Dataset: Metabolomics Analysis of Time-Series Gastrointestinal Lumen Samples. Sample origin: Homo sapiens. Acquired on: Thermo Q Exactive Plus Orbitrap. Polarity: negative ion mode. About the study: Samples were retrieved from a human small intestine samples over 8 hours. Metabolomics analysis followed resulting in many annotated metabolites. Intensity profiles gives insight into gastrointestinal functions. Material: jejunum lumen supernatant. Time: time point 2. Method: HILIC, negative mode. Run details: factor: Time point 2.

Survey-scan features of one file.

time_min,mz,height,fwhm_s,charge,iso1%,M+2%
9.66,245.088,8.3e4,2,-,-,-
9.66,154.061,4.2e5,3,1,7,1
9.66,145.097,1.8e5,1,1,11,-
9.66,135.054,5.7e4,8,-,-,-
9.67,379.128,6.1e4,2,-,-,-
9.67,92.024,5.4e4,34,-,-,-
9.67,153.147,4.7e5,2,1,8,-
9.67,134.041,4.7e5,3,1,11,-
9.67,91.058,4.6e5,2,-,-,-
9.67,179.055,3.7e5,18,1,8,-
9.67,158.086,2.5e5,9,-,-,-
9.67,133.013,2.4e5,17,-,-,-
9.67,319.125,2.3e5,2,1,11,-
9.67,132.029,2.1e5,2,-,-,-
9.67,147.028,1.7e5,70,-,-,-
9.67,61.987,1.5e5,2,-,-,-
9.67,295.066,1.1e5,33,-,-,-
9.67,248.088,1.1e5,2,-,-,-
9.67,105.018,9.8e4,8,-,-,-
9.67,567.746,8.5e4,2,2,62,-
9.67,221.135,8.3e4,3,-,-,-
9.67,418.157,8.1e4,2,1,13,-
9.67,340.081,7.9e4,2,-,-,-
9.67,135.041,7.3e4,3,-,-,-
9.67,135.077,7.1e4,3,-,-,-
9.67,149.044,7.0e4,14,-,-,-
9.67,131.033,6.0e4,16,-,-,-
9.67,135.029,5.8e4,7,-,-,-
9.68,78.957,4.8e5,3,-,-,-
9.68,349.135,7.5e4,2,1,15,-
9.68,227.080,6.8e4,11,-,-,-
9.68,101.023,6.6e4,9,-,-,-
9.69,235.056,4.1e5,2,1,8,-
9.69,333.033,5.5e4,2,-,-,-
9.69,195.050,5.6e4,18,-,-,-
9.69,89.023,3.8e5,37,1,4,-
9.69,137.052,8.4e4,2,-,-,-
9.70,61.987,1.4e5,1,-,-,-
9.70,549.166,6.1e4,2,1,21,-
9.71,87.007,8.3e4,7,-,-,-
9.71,247.056,7.9e4,3,-,-,-
9.71,116.927,2.2e5,6,-,-,-
9.72,78.957,4.0e5,1,-,-,-
9.72,132.029,1.5e5,3,-,-,-
9.72,61.987,1.4e5,2,-,-,-
9.72,133.094,2.8e5,2,1,6,-
9.72,132.866,2.7e5,2,-,-,-
9.72,446.152,8.2e4,3,1,17,-
9.73,133.094,2.6e5,3,1,6,-
9.73,216.134,1.0e5,3,1,10,-
9.73,201.081,6.5e4,3,-,-,-
9.73,275.099,8.7e4,2,1,11,-
9.74,78.957,3.7e5,1,-,-,-
9.74,478.178,1.1e5,2,1,17,-
9.75,477.194,5.4e4,2,-,-,-
9.77,278.098,1.7e5,2,1,11,-
9.77,225.017,5.3e4,12,-,-,-
9.77,132.866,3.3e5,1,-,-,-
9.77,116.927,2.2e5,9,-,-,-
9.77,91.058,2.0e5,3,-,-,-
9.77,116.024,7.9e4,21,1,8,-
9.77,308.098,6.8e4,23,1,14,-
9.77,61.987,1.4e5,4,-,-,-
9.78,87.007,7.7e4,24,-,-,-
9.79,101.023,5.4e4,28,-,-,-
9.81,132.866,2.8e5,2,-,-,-
9.82,78.957,2.7e5,2,-,-,-
9.82,146.922,1.7e5,2,-,-,-
9.82,61.987,1.4e5,3,-,-,-
9.82,377.084,5.5e4,2,1,17,29
9.82,102.955,5.7e4,6,-,-,-
9.84,102.932,8.2e4,3,-,-,-
9.84,148.937,6.2e4,6,-,-,-
9.85,146.922,2.8e5,2,1,4,40
9.85,192.928,2.8e5,7,1,4,40
9.85,90.932,1.5e5,5,-,-,-
9.86,92.928,5.6e4,3,-,-,-
9.87,61.987,1.3e5,1,-,-,-
9.87,198.893,5.3e4,9,-,-,-
9.88,61.987,1.3e5,5,-,-,-
9.89,132.866,2.8e5,2,-,-,-
9.89,159.092,1.9e5,3,-,-,-
9.89,78.957,2.3e5,3,-,-,-
9.90,102.955,7.1e4,4,-,-,-
9.91,116.927,1.7e5,31,-,-,-
9.93,102.955,6.6e4,1,-,-,-
9.93,132.866,3.0e5,2,-,-,-
9.94,78.957,2.2e5,3,-,-,-
9.94,61.987,1.3e5,6,-,-,-
9.96,232.129,7.2e4,3,1,12,-
9.97,133.013,9.4e4,2,-,-,-
9.97,102.955,8.3e4,2,-,-,-
9.97,260.124,1.6e5,5,1,12,-
9.98,132.866,3.4e5,4,-,-,-
9.98,102.955,8.6e4,2,-,-,-
9.98,134.041,6.3e4,8,-,-,-
10.00,96.959,8.7e4,10,-,-,-
10.01,132.866,3.2e5,1,-,-,-
10.01,78.957,2.1e5,3,-,-,-
10.01,159.092,1.6e5,3,-,-,-
10.01,133.013,1.4e5,3,-,-,-
10.01,165.039,1.1e5,13,1,7,-
10.01,91.058,5.7e4,7,-,-,-
10.03,243.041,3.4e5,3,1,6,9
10.03,265.023,6.2e4,3,-,-,-
10.04,116.024,7.2e4,21,1,8,-
10.04,239.016,5.6e4,3,-,-,-
10.06,135.028,9.9e4,6,-,-,-
10.06,191.018,3.6e5,3,1,7,-
10.06,237.887,2.3e5,2,1,23,-
10.06,196.922,1.5e5,1,-,-,-
10.06,174.936,1.0e5,2,-,-,-
10.06,196.884,9.3e4,3,-,-,-
10.06,336.857,8.7e4,2,-,-,-
10.06,291.002,7.4e4,1,-,-,-
10.06,186.928,6.3e4,4,-,-,-
10.06,97.958,6.2e4,2,-,-,-
10.06,218.904,5.9e4,2,-,-,-
10.06,289.023,5.8e4,2,-,-,-
10.07,133.013,2.7e5,3,-,-,-
10.07,78.957,1.5e5,14,-,-,-
10.07,164.946,7.1e4,3,-,-,-
10.08,98.954,2.0e5,1,-,-,-
10.08,133.013,2.7e5,1,1,5,-
10.08,132.866,2.9e5,2,-,-,-
10.10,126.879,6.9e4,1,-,-,-
10.10,128.876,1.4e5,2,-,-,-
10.10,164.934,5.3e4,4,-,-,-
10.11,130.982,3.3e5,1,1,15,-
10.11,114.987,1.6e5,2,1,16,15
10.11,102.955,6.1e4,3,-,-,-
10.12,170.869,2.7e5,5,-,-,-
10.12,126.879,2.4e5,6,-,-,-
10.12,246.959,9.8e4,4,1,25,28
10.12,130.982,3.8e5,2,1,3,14
10.12,226.965,2.5e5,9,1,14,3
10.12,128.876,1.5e5,5,1,10,16
10.12,322.940,1.1e5,4,1,29,32
10.12,148.948,9.3e4,7,1,16,40
10.12,304.908,9.1e4,4,1,19,45
10.12,262.929,8.3e4,2,1,26,61
10.12,386.938,7.6e4,2,1,37,41
10.12,210.949,5.6e4,10,-,-,-
10.14,61.987,1.1e5,4,-,-,-
10.14,160.981,5.2e4,1,1,9,13
10.17,162.838,4.0e5,8,-,-,-
10.17,132.866,3.0e5,3,-,-,-
10.17,61.987,1.3e5,4,-,-,-
10.17,114.987,7.7e4,5,-,-,-
10.18,102.947,8.0e4,25,-,-,-
10.18,133.013,8.3e4,3,-,-,-
10.18,87.007,5.7e4,1,-,-,-
10.19,135.047,2.5e5,2,-,-,-
10.19,132.866,3.3e5,4,-,-,-
10.20,87.007,6.9e4,2,-,-,-
10.21,146.937,2.1e5,28,-,-,-
10.21,133.013,1.1e5,2,-,-,-
10.22,61.987,1.1e5,3,-,-,-
10.22,135.047,2.6e5,1,-,-,-
10.25,162.838,4.0e5,10,-,-,-
10.25,132.866,3.7e5,1,-,-,-
10.25,135.047,2.7e5,3,-,-,-
10.25,126.879,1.3e5,6,-,-,-
10.25,102.947,9.0e4,4,-,-,-
10.25,146.937,2.6e5,3,-,-,-
10.26,161.044,1.2e5,22,-,-,-
10.27,87.007,6.8e4,24,-,-,-
10.27,146.937,2.3e5,1,-,-,-
10.27,130.982,8.5e4,3,-,-,-
10.27,102.947,8.9e4,2,-,-,-
10.28,96.968,3.4e5,12,-,-,-
10.28,61.987,1.0e5,4,-,-,-
10.29,135.047,2.4e5,2,-,-,-
10.29,96.959,1.7e5,2,-,-,-
10.29,102.947,9.0e4,1,-,-,-
10.29,75.007,8.4e4,21,-,-,-
10.30,146.937,2.7e5,2,-,-,-
10.30,132.866,3.5e5,3,-,-,-
10.30,165.039,6.4e4,15,-,-,-
10.31,102.947,9.0e4,1,-,-,-
10.31,146.937,2.8e5,1,-,-,-
10.32,164.956,6.8e4,16,-,-,-
10.32,96.959,1.7e5,4,-,-,-
10.32,102.955,1.1e5,13,-,-,-
10.32,116.024,7.1e4,16,1,8,-
10.32,65.013,6.4e4,34,-,-,-
10.33,135.047,2.3e5,2,-,-,-
10.33,126.879,1.1e5,1,-,-,-
10.34,133.013,2.2e5,11,-,-,-
10.34,102.947,1.0e5,3,-,-,-
10.35,146.937,2.8e5,2,-,-,-
10.35,61.987,1.0e5,2,-,-,-
10.36,135.047,2.0e5,2,-,-,-
10.36,61.987,9.7e4,1,-,-,-
10.37,192.058,1.2e5,13,-,-,-
10.38,259.043,9.1e4,11,-,-,-
10.38,135.048,1.8e5,1,-,-,-
10.39,96.959,1.1e5,8,-,-,-
10.40,162.838,3.4e5,2,-,-,-
10.40,146.937,3.2e5,4,-,-,-
10.40,102.955,1.2e5,6,-,-,-
10.41,135.047,1.4e5,6,-,-,-
10.43,96.968,2.0e5,7,-,-,-
10.43,288.936,1.1e5,9,1,17,15
10.44,128.876,2.5e5,3,-,-,-
10.44,102.947,1.2e5,5,-,-,-
10.44,126.879,3.7e5,3,-,-,-
10.44,136.908,2.4e5,3,1,4,-
10.44,136.871,1.0e5,3,-,-,-
10.45,146.960,3.9e5,2,-,-,-
10.45,564.828,1.1e5,7,-,-,-
10.45,78.957,8.5e4,2,-,-,-
10.45,308.906,5.9e4,11,-,-,-
10.46,89.023,2.8e5,8,-,-,-
10.46,178.948,2.1e5,16,-,-,-
10.46,102.947,1.2e5,1,-,-,-
10.46,434.870,4.0e5,10,1,10,-
10.46,502.858,1.4e5,14,1,11,-
10.46,180.861,6.4e4,37,-,-,-
10.46,146.960,3.9e5,1,-,-,-
10.47,146.937,3.6e5,4,-,-,-
10.47,136.908,2.4e5,1,-,-,-
10.47,372.900,2.0e5,23,1,9,-
10.47,158.977,2.0e5,9,-,-,-
10.47,98.905,5.9e4,10,-,-,-
10.48,116.024,8.1e4,9,-,-,-
10.48,632.816,5.4e4,9,-,-,-
10.49,126.879,4.3e5,3,1,4,-
10.49,146.937,3.9e5,1,-,-,-
10.49,136.908,2.7e5,3,-,-,-
10.49,294.884,8.2e4,22,-,-,-
10.50,162.838,4.1e5,8,-,-,-
10.50,180.898,3.5e5,150,1,1,-
10.50,172.866,3.4e5,119,1,4,17
10.50,128.876,2.9e5,7,1,5,-
10.50,102.947,1.4e5,2,-,-,-
10.50,136.871,1.2e5,3,-,-,-
10.50,164.926,1.2e5,75,-,-,-
10.50,134.874,1.1e5,12,-,-,-
10.50,92.918,9.4e4,6,-,-,-
10.50,138.905,8.9e4,17,-,-,-
10.50,178.864,6.3e4,31,-,-,-
10.50,310.857,5.8e4,114,-,-,-
10.51,75.007,7.6e4,3,-,-,-
10.51,182.895,1.3e5,137,-,-,-
10.51,174.996,5.6e4,6,-,-,-
10.52,89.023,2.6e5,4,-,-,-
10.53,450.843,8.8e4,31,-,-,-
10.53,136.908,2.6e5,9,-,-,-
10.54,242.942,2.4e5,64,-,-,-
10.54,102.947,1.6e5,3,-,-,-
10.55,126.879,4.5e5,2,-,-,-
10.56,78.957,8.3e4,6,-,-,-
10.56,136.871,1.2e5,5,-,-,-
10.57,146.937,4.6e5,6,-,-,-
10.57,126.879,4.3e5,2,-,-,-
10.57,162.838,4.2e5,3,-,-,-
10.57,132.866,3.9e5,9,-,-,-
10.57,133.013,1.1e5,2,-,-,-
10.58,78.957,7.2e4,1,-,-,-
10.58,89.023,2.6e5,4,-,-,-
10.60,78.957,7.4e4,4,-,-,-
10.61,162.838,5.0e5,3,1,3,-
10.61,126.879,4.7e5,3,-,-,-
10.61,116.024,5.6e4,2,-,-,-
10.62,96.968,1.8e5,2,-,-,-
10.62,89.023,2.6e5,2,-,-,-
10.62,75.007,7.6e4,4,-,-,-
10.64,146.937,4.9e5,3,-,-,-
10.64,132.866,4.1e5,5,-,-,-
10.64,134.874,9.0e4,5,-,-,-
10.64,87.007,5.8e4,2,-,-,-
10.65,133.013,1.4e5,6,-,-,-
10.65,89.023,2.4e5,3,-,-,-
10.66,126.879,3.8e5,2,-,-,-
10.68,162.838,4.3e5,4,-,-,-
10.68,128.877,2.6e5,2,-,-,-
10.68,136.908,2.1e5,2,-,-,-
10.68,102.947,1.9e5,8,-,-,-
10.68,116.024,6.4e4,4,-,-,-
10.69,75.007,7.8e4,3,-,-,-
10.69,61.987,6.9e4,23,-,-,-
10.69,134.874,7.9e4,9,-,-,-
10.71,89.023,2.5e5,3,-,-,-
10.71,75.007,7.5e4,2,-,-,-
10.72,136.908,2.1e5,2,-,-,-
10.72,161.044,1.3e5,23,-,-,-
10.72,138.905,7.5e4,10,-,-,-
10.72,78.957,7.6e4,3,-,-,-
10.72,87.007,6.3e4,2,-,-,-
10.74,126.879,3.7e5,2,-,-,-
10.74,133.013,1.4e5,5,-,-,-
10.77,126.879,3.3e5,1,-,-,-
10.77,116.024,6.2e4,5,-,-,-
10.77,87.007,6.1e4,5,-,-,-
10.79,78.957,8.2e4,4,-,-,-
10.79,116.024,6.2e4,9,1,6,-
10.79,162.838,4.3e5,15,-,-,-
10.79,320.885,2.8e5,67,-,-,-
10.79,102.947,2.1e5,4,-,-,-
10.79,136.908,1.9e5,3,-,-,-
10.79,146.960,1.8e5,9,-,-,-
10.80,89.023,2.5e5,5,-,-,-
10.80,75.007,7.3e4,6,-,-,-
10.84,133.013,1.4e5,7,-,-,-
10.84,126.879,3.0e5,2,-,-,-
10.85,128.876,2.0e5,2,-,-,-
10.87,126.879,3.2e5,1,-,-,-
10.87,102.947,2.2e5,2,-,-,-
10.87,128.876,2.0e5,1,-,-,-
10.87,136.871,7.7e4,55,-,-,-
10.87,96.968,1.8e5,1,-,-,-
10.88,128.876,2.1e5,4,-,-,-
10.88,310.930,5.7e4,67,-,-,-
10.88,101.023,5.4e4,21,-,-,-
10.88,132.866,4.3e5,2,-,-,-
10.88,96.968,2.0e5,11,-,-,-
10.88,136.908,1.9e5,2,-,-,-
10.88,135.047,7.2e4,32,-,-,-
10.89,89.023,2.4e5,5,-,-,-
10.89,78.957,7.7e4,6,-,-,-
10.90,136.908,1.9e5,3,-,-,-
10.90,75.007,7.9e4,9,-,-,-
10.91,126.879,3.4e5,4,-,-,-
10.91,102.947,2.3e5,3,-,-,-
10.91,92.918,6.3e4,28,-,-,-
10.92,87.007,6.1e4,7,-,-,-
10.93,96.959,5.4e4,5,-,-,-
10.94,87.007,6.3e4,4,-,-,-
10.94,132.866,4.0e5,3,-,-,-
10.94,126.879,3.1e5,2,-,-,-
10.94,128.876,2.0e5,3,-,-,-
10.94,116.024,5.7e4,2,-,-,-
10.95,136.908,1.8e5,1,-,-,-
10.95,78.957,7.5e4,3,-,-,-
10.95,146.960,1.3e5,33,-,-,-
10.97,136.908,1.8e5,1,-,-,-
10.97,102.947,2.2e5,1,-,-,-
10.99,89.023,2.6e5,5,-,-,-
10.99,133.013,1.4e5,18,-,-,-
10.99,132.866,4.2e5,3,-,-,-
10.99,126.879,3.0e5,4,-,-,-
10.99,136.908,1.9e5,2,-,-,-
11.00,87.007,5.7e4,1,-,-,-
11.01,78.957,7.5e4,3,-,-,-
11.02,126.879,2.8e5,2,-,-,-
11.02,102.947,2.4e5,5,-,-,-
11.03,154.973,1.3e5,12,-,-,-
11.04,136.908,1.8e5,2,-,-,-
11.04,78.957,7.9e4,3,-,-,-
11.04,87.007,6.1e4,5,-,-,-
11.05,75.007,7.8e4,13,-,-,-
11.06,96.968,1.9e5,4,-,-,-
11.06,136.908,1.6e5,4,-,-,-
11.06,132.866,4.2e5,2,-,-,-
11.06,388.873,5.5e4,76,-,-,-
11.07,89.023,2.4e5,3,1,4,-
11.10,128.876,2.2e5,6,-,-,-
11.10,116.024,7.4e4,20,1,8,-
11.11,96.968,1.9e5,6,-,-,-
11.11,164.835,1.8e5,39,1,4,-
11.11,132.866,4.6e5,2,-,-,-
11.11,78.957,7.7e4,4,-,-,-
11.11,96.959,5.7e4,21,-,-,-
11.12,126.879,3.5e5,5,-,-,-
11.12,164.835,2.2e5,3,1,3,-
11.12,87.007,5.8e4,2,-,-,-
11.12,92.024,5.3e4,43,-,-,-
11.14,78.957,8.0e4,7,-,-,-
11.14,102.955,8.0e4,7,-,-,-
11.15,87.007,5.4e4,1,-,-,-
11.16,128.876,1.9e5,1,-,-,-
11.17,128.876,2.1e5,3,-,-,-
11.18,89.023,2.8e5,12,-,-,-
11.18,61.987,6.3e4,8,-,-,-
11.19,87.007,5.8e4,4,-,-,-
11.20,126.879,3.3e5,6,-,-,-
11.21,161.044,1.3e5,11,-,-,-
11.21,75.007,7.3e4,4,-,-,-
11.23,61.987,6.5e4,7,-,-,-
11.27,136.908,1.7e5,3,-,-,-
11.27,132.866,5.0e5,8,-,-,-
11.27,128.876,2.1e5,5,-,-,-
11.27,96.968,1.9e5,15,-,-,-
11.27,87.007,6.4e4,9,-,-,-
11.27,116.927,6.4e4,37,-,-,-
11.28,78.957,6.8e4,4,-,-,-
11.30,164.835,2.1e5,10,-,-,-
11.30,133.013,9.5e4,1,-,-,-
11.30,75.007,8.3e4,3,-,-,-
11.30,128.876,2.0e5,3,-,-,-
11.30,168.835,1.4e5,19,-,-,-
11.33,102.947,2.3e5,2,-,-,-
11.33,78.957,6.7e4,3,-,-,-
11.33,133.013,8.6e4,7,-,-,-
11.34,126.879,3.4e5,3,-,-,-
11.34,128.876,2.0e5,2,-,-,-
11.34,102.955,7.5e4,7,-,-,-
11.35,136.908,1.5e5,4,-,-,-
11.36,75.007,7.6e4,3,-,-,-
